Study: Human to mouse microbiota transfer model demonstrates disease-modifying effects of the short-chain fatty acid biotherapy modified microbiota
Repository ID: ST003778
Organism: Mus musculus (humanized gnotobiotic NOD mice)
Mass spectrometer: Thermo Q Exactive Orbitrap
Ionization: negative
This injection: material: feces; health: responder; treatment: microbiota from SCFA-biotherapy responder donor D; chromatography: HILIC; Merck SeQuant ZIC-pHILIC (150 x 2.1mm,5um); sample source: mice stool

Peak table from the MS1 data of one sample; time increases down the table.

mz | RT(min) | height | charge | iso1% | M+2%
272.0930 | 5.79 | 8.7e5 | - | - | -
305.6265 | 5.79 | 6.7e5 | - | - | -
130.0590 | 5.79 | 5.5e5 | - | - | -
345.1345 | 5.79 | 4.2e5 | - | - | -
316.1673 | 5.79 | 3.9e5 | - | - | -
505.3515 | 5.79 | 3.8e5 | - | - | -
303.0899 | 5.80 | 2.2e6 | - | - | -
393.1935 | 5.80 | 7.5e5 | 1 | 40 | -
360.1564 | 5.80 | 3.9e5 | - | - | -
249.6514 | 5.80 | 3.3e5 | - | - | -
112.9855 | 5.82 | 3.1e6 | - | - | -
399.1918 | 5.82 | 2.0e6 | 1 | 36 | -
163.0397 | 5.82 | 1.4e6 | - | - | -
330.2032 | 5.82 | 1.3e6 | - | - | -
183.0491 | 5.82 | 8.2e5 | - | - | -
144.0453 | 5.82 | 7.0e5 | - | - | -
315.1813 | 5.82 | 4.5e5 | - | - | -
320.1140 | 5.82 | 4.1e5 | - | - | -
223.1339 | 5.82 | 3.9e5 | - | - | -
187.0975 | 5.82 | 3.8e5 | - | - | -
261.1707 | 5.82 | 3.7e5 | - | - | -
379.1022 | 5.82 | 3.6e5 | - | - | -
101.8197 | 5.82 | 3.6e5 | - | - | -
284.1120 | 5.82 | 3.2e5 | - | - | -
225.1134 | 5.83 | 2.3e6 | - | - | -
203.1287 | 5.83 | 2.3e6 | - | - | -
172.1105 | 5.83 | 2.1e6 | 2 | 24 | -
305.1249 | 5.83 | 1.8e6 | - | - | -
209.0819 | 5.83 | 1.7e6 | - | - | -
329.1028 | 5.83 | 1.6e6 | 1 | 24 | -
427.2335 | 5.83 | 1.5e6 | - | - | -
421.2593 | 5.83 | 1.5e6 | 1 | 30 | -
327.1018 | 5.83 | 1.5e6 | - | - | -
115.0763 | 5.83 | 1.4e6 | - | - | -
194.0780 | 5.83 | 1.2e6 | 2 | 40 | -
540.2555 | 5.83 | 1.1e6 | - | - | -
244.1186 | 5.83 | 1.1e6 | - | - | -
248.0927 | 5.83 | 1.1e6 | - | - | -
256.1184 | 5.83 | 1.0e6 | - | - | -
389.1639 | 5.83 | 1.0e6 | - | - | -
277.1221 | 5.83 | 1.0e6 | - | - | -
285.0620 | 5.83 | 9.8e5 | - | - | -
301.0564 | 5.83 | 9.1e5 | - | - | -
291.1441 | 5.83 | 8.8e5 | - | - | -
231.0508 | 5.83 | 8.7e5 | - | - | -
198.0770 | 5.83 | 8.6e5 | - | - | -
425.2892 | 5.83 | 8.1e5 | - | - | -
278.1033 | 5.83 | 8.1e5 | - | - | -
383.2080 | 5.83 | 7.4e5 | - | - | -
150.0973 | 5.83 | 6.7e5 | - | - | -
252.0598 | 5.83 | 6.6e5 | - | - | -
216.0334 | 5.83 | 6.6e5 | - | - | -
364.1875 | 5.83 | 6.6e5 | - | - | -
301.2010 | 5.83 | 6.3e5 | - | - | -
299.1281 | 5.83 | 6.3e5 | - | - | -
429.2608 | 5.83 | 6.3e5 | - | - | -
255.1353 | 5.83 | 6.2e5 | - | - | -
411.2378 | 5.83 | 6.1e5 | - | - | -
547.2767 | 5.83 | 6.0e5 | - | - | -
255.0873 | 5.83 | 5.6e5 | - | - | -
270.0977 | 5.83 | 5.5e5 | - | - | -
236.0924 | 5.83 | 5.5e5 | - | - | -
350.1238 | 5.83 | 5.3e5 | - | - | -
393.2864 | 5.83 | 4.8e5 | - | - | -
203.0835 | 5.83 | 4.8e5 | - | - | -
568.3022 | 5.83 | 4.7e5 | - | - | -
199.1086 | 5.83 | 4.6e5 | - | - | -
235.0618 | 5.83 | 4.5e5 | - | - | -
232.0638 | 5.83 | 4.0e5 | - | - | -
261.1131 | 5.83 | 4.0e5 | - | - | -
376.1522 | 5.83 | 3.7e5 | - | - | -
317.0874 | 5.83 | 3.6e5 | - | - | -
269.1151 | 5.83 | 3.5e5 | - | - | -
344.1826 | 5.83 | 3.5e5 | - | - | -
207.0668 | 5.83 | 3.5e5 | - | - | -
203.0923 | 5.83 | 3.2e5 | - | - | -
301.0728 | 5.83 | 3.2e5 | - | - | -
271.1184 | 5.83 | 3.2e5 | - | - | -
393.0822 | 5.83 | 3.1e5 | - | - | -
233.1037 | 5.83 | 2.9e5 | - | - | -
287.1503 | 5.85 | 2.8e6 | - | - | -
377.1968 | 5.85 | 2.8e6 | 1 | 27 | -
349.1401 | 5.85 | 2.2e6 | 1 | 19 | -
267.1234 | 5.85 | 1.8e6 | - | - | -
393.2639 | 5.85 | 1.4e6 | 1 | 29 | -
289.1106 | 5.85 | 1.3e6 | - | - | -
281.1390 | 5.85 | 1.3e6 | - | - | -
273.1706 | 5.85 | 1.3e6 | - | - | -
253.1080 | 5.85 | 1.2e6 | - | - | -
201.1133 | 5.85 | 1.1e6 | - | - | -
294.0978 | 5.85 | 1.1e6 | - | - | -
243.1239 | 5.85 | 1.1e6 | - | - | -
379.2489 | 5.85 | 1.1e6 | - | - | -
357.2137 | 5.85 | 1.0e6 | - | - | -
235.1181 | 5.85 | 1.0e6 | - | - | -
341.1970 | 5.85 | 9.3e5 | - | - | -
243.0512 | 5.85 | 8.8e5 | - | - | -
465.3225 | 5.85 | 8.4e5 | - | - | -
257.1492 | 5.85 | 8.3e5 | 2 | 53 | -
357.1909 | 5.85 | 8.0e5 | - | - | -
